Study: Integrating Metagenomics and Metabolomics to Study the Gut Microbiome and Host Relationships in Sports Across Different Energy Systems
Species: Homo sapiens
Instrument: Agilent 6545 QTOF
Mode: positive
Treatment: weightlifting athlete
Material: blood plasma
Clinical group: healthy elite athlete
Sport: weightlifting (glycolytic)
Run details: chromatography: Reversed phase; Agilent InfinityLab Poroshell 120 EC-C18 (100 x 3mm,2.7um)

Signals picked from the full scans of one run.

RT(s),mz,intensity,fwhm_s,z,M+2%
32,67.998,3.2e4,4,-,-
32,86.992,2.0e4,3,-,-
33,158.927,1.2e5,3,-,-
33,442.878,1.5e4,3,-,-
33,216.950,1.1e4,3,-,-
34,90.977,2.3e4,6,-,-
34,158.964,1.7e4,5,-,-
34,191.077,1.4e4,4,-,-
34,106.951,1.4e4,3,-,-
35,280.092,1.0e4,3,-,-
36,112.896,8.1e4,4,-,-
36,114.893,3.6e4,4,-,-
36,403.008,3.1e4,4,-,-
36,140.069,2.8e4,5,-,-
36,476.940,1.5e4,4,-,-
36,191.040,1.4e4,4,-,-
36,460.966,1.4e4,4,-,-
37,162.113,1.9e5,4,1,-
37,104.107,7.6e4,4,1,-
37,359.044,7.5e4,3,1,-
37,381.025,4.9e4,4,-,-
37,375.018,3.8e4,4,-,-
37,396.999,3.5e4,4,-,-
37,418.981,2.5e4,4,-,-
37,103.039,2.0e4,4,-,-
37,203.053,1.9e4,4,-,-
38,315.081,8.5e5,6,1,3
38,118.086,2.1e5,4,-,-
38,337.062,1.9e5,4,1,2
38,144.102,8.1e4,4,1,-
38,353.036,6.1e4,4,1,-
38,651.135,4.3e4,3,-,-
38,331.053,4.0e4,6,1,12
38,102.091,1.8e4,4,-,-
38,182.042,1.8e4,5,-,-
38,667.108,1.4e4,3,1,-
38,257.075,1.4e4,5,-,-
39,204.123,6.8e4,4,1,-
39,629.152,6.0e4,4,1,-
39,229.155,1.6e4,4,1,-
39,645.125,1.3e4,4,1,17
39,169.035,1.1e4,4,-,-
40,952.172,2.1e4,6,1,14
40,101.047,1.6e4,9,-,-
40,660.081,1.1e4,6,1,11
40,974.155,9.8e3,5,1,-
41,160.061,1.1e6,12,1,1
41,132.066,6.3e5,10,1,1
41,293.098,5.6e5,10,1,2
41,114.055,2.6e5,10,1,1
41,247.093,9.3e4,10,1,2
41,86.060,4.7e4,10,1,1
41,638.100,2.7e4,8,-,-
41,74.060,1.7e4,11,-,-
41,56.050,1.2e4,11,-,-
41,623.135,9.6e3,7,1,6
42,930.191,4.8e4,8,1,12
42,102.055,3.5e4,12,-,-
42,317.056,1.2e4,22,1,-
42,235.093,8.7e3,15,1,-
43,187.072,9.5e3,8,-,-
44,639.105,9.0e3,10,1,28
47,302.019,1.8e4,25,1,5
48,169.036,8.3e4,3,-,-
48,204.123,6.3e4,4,-,-
48,346.010,2.1e4,15,-,-
48,126.030,1.8e4,4,-,-
48,137.046,1.6e4,4,-,-
48,152.009,1.4e4,4,-,-
48,141.041,1.4e4,3,-,-
48,347.017,1.1e4,17,1,26
48,144.102,8.9e3,4,-,-
50,136.076,1.6e5,4,1,-
50,123.044,1.2e5,4,1,-
50,119.049,8.0e4,4,1,-
50,95.049,2.2e4,4,1,-
50,147.044,2.2e4,4,-,-
50,165.055,2.1e4,4,1,-
50,77.039,1.9e4,4,-,-
50,118.065,1.2e4,4,-,-
50,121.065,1.2e4,4,-,-
55,153.066,1.8e4,4,1,-
58,229.155,2.8e4,7,1,-
60,218.139,1.4e4,6,1,-
65,110.060,1.4e4,8,1,-
66,152.071,4.5e4,8,1,-
81,100.076,5.1e4,6,1,-
82,118.065,1.3e4,7,-,-
83,120.081,7.3e5,6,1,-
83,103.054,3.0e5,6,1,1
83,77.039,7.5e4,6,1,-
83,107.049,3.0e4,6,1,-
83,119.073,1.2e4,6,-,-
83,105.045,1.2e4,6,1,-
83,95.049,1.1e4,6,-,-
83,131.049,1.1e4,6,-,-
84,166.086,2.7e4,6,1,2
101,181.072,1.1e4,7,-,-
113,152.071,1.9e4,7,1,-
114,110.060,3.9e4,7,1,-
120,126.091,1.7e4,7,1,-
126,922.010,1.0e5,557,-,-
130,72.937,2.5e4,522,-,-
136,78.997,1.2e4,361,-,-
148,188.071,5.3e5,5,1,1
148,146.060,2.9e5,5,1,1
148,118.065,2.2e5,5,1,-
148,144.081,2.0e5,5,1,-
148,132.081,9.1e4,5,1,-
148,143.073,8.2e4,5,-,-
148,159.092,6.6e4,5,1,-
148,170.060,6.1e4,5,1,-
148,117.057,5.6e4,5,-,-
148,115.054,4.8e4,5,1,-
148,142.065,4.7e4,5,-,-
148,130.065,4.7e4,5,1,-
148,118.086,2.8e4,7,1,-
148,117.070,2.4e4,5,-,-
148,160.076,1.3e4,5,1,-
149,205.098,6.6e4,5,1,2
154,99.948,1.2e4,373,-,-
168,923.013,2.1e4,554,-,-
178,188.071,1.0e5,4,1,-
178,146.060,3.4e4,4,1,-
178,118.065,2.3e4,4,1,-
178,144.081,1.8e4,5,1,15
178,247.144,1.4e4,4,1,-
190,195.088,9.5e3,4,-,-
193,105.033,2.2e4,5,1,-
193,77.039,1.7e4,5,-,-
193,246.170,1.3e4,4,-,-
194,585.375,1.1e4,10,-,-
200,130.050,4.1e4,4,1,-
200,287.100,1.6e4,4,-,-
220,280.155,9.0e3,5,1,-
236,212.119,2.0e4,4,1,-
254,453.344,9.0e3,5,1,7
268,260.186,1.1e4,4,-,-
270,453.343,1.0e4,5,1,-
276,304.212,1.2e4,4,-,-
316,130.065,2.1e4,5,1,-
317,98.984,3.1e4,12,-,-
327,286.202,3.2e4,5,1,-
332,585.271,1.4e5,4,1,7
335,286.201,1.2e4,4,1,-
378,310.202,1.3e4,4,1,-
379,363.217,4.6e4,4,1,-
379,570.310,9.2e3,4,1,-
381,288.217,5.5e4,4,1,-
381,332.243,1.1e4,4,-,-
399,302.233,1.3e4,4,1,-
419,271.206,1.6e4,5,1,-
435,314.233,6.5e4,4,1,-
442,414.300,1.0e4,5,-,-
450,314.233,3.2e4,4,1,-
452,181.086,1.4e4,4,-,-
453,829.825,1.1e4,9,-,-
455,585.272,3.7e5,5,1,7
455,829.698,1.1e4,10,-,-
455,737.623,8.6e3,11,-,-
472,316.249,1.3e5,4,1,-
482,158.154,4.3e4,4,1,-
482,102.092,1.1e4,4,1,-
486,340.249,9.0e3,4,1,-
490,512.335,1.5e4,8,1,7
499,416.316,2.1e4,5,1,-
512,342.264,2.4e4,4,1,-
512,240.232,2.2e4,4,1,-
512,343.296,1.7e4,4,1,-
515,986.058,1.1e4,8,3,-
516,583.255,9.6e3,4,1,-
516,1093.307,9.2e3,7,-,-
517,289.293,1.5e4,4,-,-
517,1093.183,9.2e3,6,-,-
518,979.724,5.7e4,8,1,-
518,979.391,1.1e4,8,2,-
518,882.054,1.1e4,8,-,-
518,881.753,1.0e4,7,2,-
518,882.155,9.1e3,7,-,-
519,979.612,4.6e4,7,3,-
519,980.058,4.4e4,8,-,-
519,979.501,2.6e4,8,3,-
519,881.953,1.2e4,8,-,-
519,881.854,9.3e3,9,2,-
520,1086.055,4.9e4,8,-,-
520,1086.180,4.9e4,8,-,-
520,1086.306,4.7e4,8,-,-
520,1086.556,2.6e4,9,-,-
520,1086.682,1.7e4,9,-,-
520,965.384,1.5e4,8,3,-
520,979.777,8.6e3,10,3,-
521,1085.930,3.6e4,8,2,-
521,1085.804,2.1e4,9,1,-
521,965.495,1.6e4,8,3,-
522,288.290,1.5e5,5,1,3
524,342.265,1.2e4,4,1,-
528,149.023,7.7e4,5,1,-
528,1087.187,2.6e4,9,1,5
528,1087.061,2.1e4,8,2,-
528,121.029,1.4e4,5,1,-
529,1087.311,3.2e4,7,1,-
529,1086.936,1.6e4,8,2,-
529,1087.687,1.6e4,7,-,-
529,1087.813,1.0e4,8,-,-
530,1071.304,1.1e4,9,-,-
533,414.301,4.3e4,4,1,-
533,432.311,2.2e4,4,1,-
533,342.265,1.5e4,4,1,-
533,472.303,1.1e4,4,1,-
536,288.291,8.2e5,4,1,2
536,106.087,1.7e4,4,1,-
537,244.264,1.0e4,5,-,-
547,414.301,9.2e3,5,-,-
548,368.280,3.0e4,4,1,-
549,228.269,1.5e4,5,1,29
550,289.327,1.1e4,4,-,-
551,288.291,7.2e5,4,1,2
551,230.249,4.4e4,5,1,-
551,270.280,1.1e4,4,-,-
554,209.117,5.2e4,4,1,-
554,344.280,3.5e4,4,1,-
554,244.264,1.2e4,4,1,-
556,332.317,1.3e4,4,1,-
558,98.984,4.8e4,6,-,-
566,1087.317,1.5e4,9,1,6
566,1087.379,1.2e4,8,1,-
566,1087.066,1.2e4,9,1,-
566,1087.005,9.8e3,7,2,-
567,1087.192,1.9e4,6,1,5
567,1087.253,1.6e4,7,1,10
567,1087.130,1.4e4,7,1,-
568,286.274,1.0e4,4,1,-
568,268.264,1.0e4,4,-,-
589,370.296,3.3e4,4,1,-
596,371.328,9.6e3,4,1,-
596,268.264,9.1e3,4,1,-
597,415.212,4.0e5,4,1,4
597,119.086,2.0e5,4,1,-
597,437.194,7.5e4,4,1,5
597,135.081,6.4e4,4,1,-
597,453.168,5.6e4,4,1,11
597,281.139,3.9e4,4,1,-
597,107.086,2.7e4,4,1,-
597,432.238,1.3e4,4,-,-
597,468.310,1.3e4,4,1,-
599,251.128,3.1e4,5,1,-
599,205.123,1.1e4,5,1,-
599,177.128,1.0e4,5,1,-
602,316.322,9.7e4,4,1,2
604,288.254,1.3e4,5,1,-
605,380.257,9.2e3,5,1,-
606,264.269,1.4e4,5,1,4
608,270.316,5.9e4,5,1,-
611,585.270,1.3e4,5,1,-
612,299.140,1.3e4,5,1,-
613,468.309,1.3e5,4,1,4
615,316.322,4.8e5,4,1,2
618,357.279,8.8e3,5,-,-
623,494.325,2.1e4,5,1,-
624,518.325,3.0e4,4,1,6
627,542.325,2.0e4,4,1,-
628,149.060,2.5e4,5,1,-
628,337.105,1.5e4,4,1,-
628,105.034,9.3e3,5,1,-
629,316.322,3.2e5,4,1,3
630,512.336,3.1e4,4,1,6
631,372.311,1.4e4,4,1,-
632,357.279,1.5e4,4,1,-
632,518.325,9.1e3,5,1,-
636,304.301,1.0e5,6,1,3
638,494.325,1.9e5,4,1,5
639,299.139,1.2e4,4,1,-
639,585.271,8.8e3,4,1,-
640,482.325,1.3e4,6,1,-
640,223.064,1.1e4,5,-,-
650,478.293,1.9e4,4,1,-
650,337.274,1.7e4,4,1,-
652,398.327,1.3e4,8,-,-
654,520.342,1.1e6,4,1,6
654,184.073,1.3e5,5,1,-
654,542.322,8.5e4,4,1,-
654,521.389,3.5e4,6,-,-
654,1039.673,2.9e4,4,1,-
654,558.296,2.4e4,4,1,9
654,502.293,1.4e4,4,1,-
654,619.258,1.2e4,4,1,-
654,104.107,1.2e4,6,-,-
654,125.000,1.1e4,5,-,-
654,562.309,9.3e3,5,1,-
654,361.275,9.2e3,4,1,-
656,482.325,1.4e5,4,1,5
656,504.307,9.7e3,4,1,-
657,544.341,2.0e5,5,1,6
657,568.340,3.8e4,4,1,7
657,566.322,1.3e4,5,1,-
658,223.133,9.1e3,4,-,-
664,478.293,1.6e5,4,1,4
664,526.293,5.8e4,5,1,-
664,337.274,2.2e4,5,1,-
666,502.293,1.1e5,4,1,5
666,361.274,9.6e3,4,-,-
667,1021.627,1.2e4,3,1,-
668,521.346,1.2e6,5,1,3
668,1039.676,9.3e5,4,1,18
668,568.341,1.7e5,4,1,6
668,542.323,1.1e5,6,1,-
668,1061.655,5.5e4,5,1,-
668,558.296,3.2e4,7,1,18
668,502.330,2.2e4,7,1,-
668,1092.586,2.0e4,5,1,29
668,1066.131,1.8e4,3,2,-
668,1050.657,1.8e4,3,2,-
668,547.300,1.5e4,5,2,-
668,619.258,1.2e4,6,1,-
668,791.986,1.2e4,5,2,-
668,1077.628,1.1e4,4,2,-
668,546.797,1.1e4,5,-,-
668,562.309,1.0e4,7,1,22
669,184.074,7.7e4,5,1,-
669,104.107,7.3e4,6,1,-
669,1087.671,6.6e4,4,1,20
669,125.000,9.8e3,4,-,-
670,544.342,1.1e6,4,1,6
670,1063.673,2.6e5,4,1,19
670,1085.656,2.2e4,4,1,-
670,1063.157,1.1e4,4,1,-
671,566.322,5.0e4,4,1,-
671,582.296,1.3e4,4,1,-
677,424.343,8.8e4,4,1,5
679,454.293,8.8e3,4,-,-
680,298.348,1.8e5,5,1,3
681,508.340,1.6e4,6,1,6
683,496.345,1.5e6,6,1,9
683,184.074,3.9e5,4,1,1
683,991.675,3.1e5,4,1,15
683,518.323,1.1e5,6,1,-
683,1013.655,4.9e4,4,1,-
683,125.000,3.3e4,4,1,-
683,534.296,3.2e4,6,1,12
683,104.107,2.2e4,5,1,-
683,1002.657,1.8e4,4,2,-
683,478.330,1.7e4,4,1,-
683,1044.585,1.7e4,4,1,20
683,595.258,1.6e4,6,1,17
683,98.984,1.3e4,6,-,-
683,755.987,1.2e4,4,2,-
683,1080.564,9.5e3,4,1,49
684,1015.637,1.6e4,6,1,25
687,546.357,2.6e4,5,1,-
689,570.356,3.4e4,4,1,8
689,431.316,2.8e4,4,1,7
692,332.332,1.1e4,6,1,-
694,118.086,1.1e4,29,-,-
695,454.293,7.0e4,4,1,4
695,235.170,1.5e4,5,1,-
699,313.274,1.4e4,10,-,-
699,755.987,1.3e4,7,2,-
699,1029.628,1.3e4,6,1,32
699,525.299,8.7e3,6,2,-
700,991.680,1.5e6,6,1,31
700,497.348,1.5e6,7,1,4
700,496.435,5.7e5,4,-,-
700,496.457,4.1e5,4,-,-
700,496.482,3.1e5,4,-,-
700,184.074,1.7e5,6,1,1
700,104.107,9.7e4,7,1,-
700,478.330,4.3e4,6,1,5
700,1041.689,3.8e4,5,1,22
700,1018.129,3.4e4,6,2,-
700,125.000,1.5e4,6,-,-
700,522.797,1.5e4,6,2,-
700,524.300,1.4e4,6,2,-
700,258.110,1.4e4,6,1,-
700,770.464,1.1e4,6,2,-
700,515.314,9.6e3,5,2,-
701,546.356,7.8e4,5,1,7
701,1013.656,6.9e4,7,1,-
701,1002.657,2.1e4,7,2,-
702,1015.637,3.3e4,8,1,24
702,1044.585,2.3e4,7,1,24
702,595.258,1.4e4,9,1,-
703,518.323,1.3e5,10,1,-
703,534.297,3.5e4,11,1,13
703,1080.564,1.0e4,4,1,52
703,538.310,1.0e4,10,-,-
704,400.343,1.3e5,4,1,-
704,402.357,9.0e3,9,1,-
708,522.357,4.6e5,4,1,5
708,544.339,3.7e4,4,1,-
708,560.312,9.1e3,5,1,-
709,332.332,8.6e4,5,1,3
712,284.332,4.7e4,6,1,3
712,570.356,2.5e4,4,1,7
716,540.366,8.7e3,5,1,-
719,480.309,5.4e4,5,1,5
719,510.357,1.3e4,5,1,-
721,426.359,1.6e5,4,1,-
721,438.299,1.6e4,4,1,-
722,482.362,3.0e5,5,1,4
723,522.361,1.5e6,7,-,-
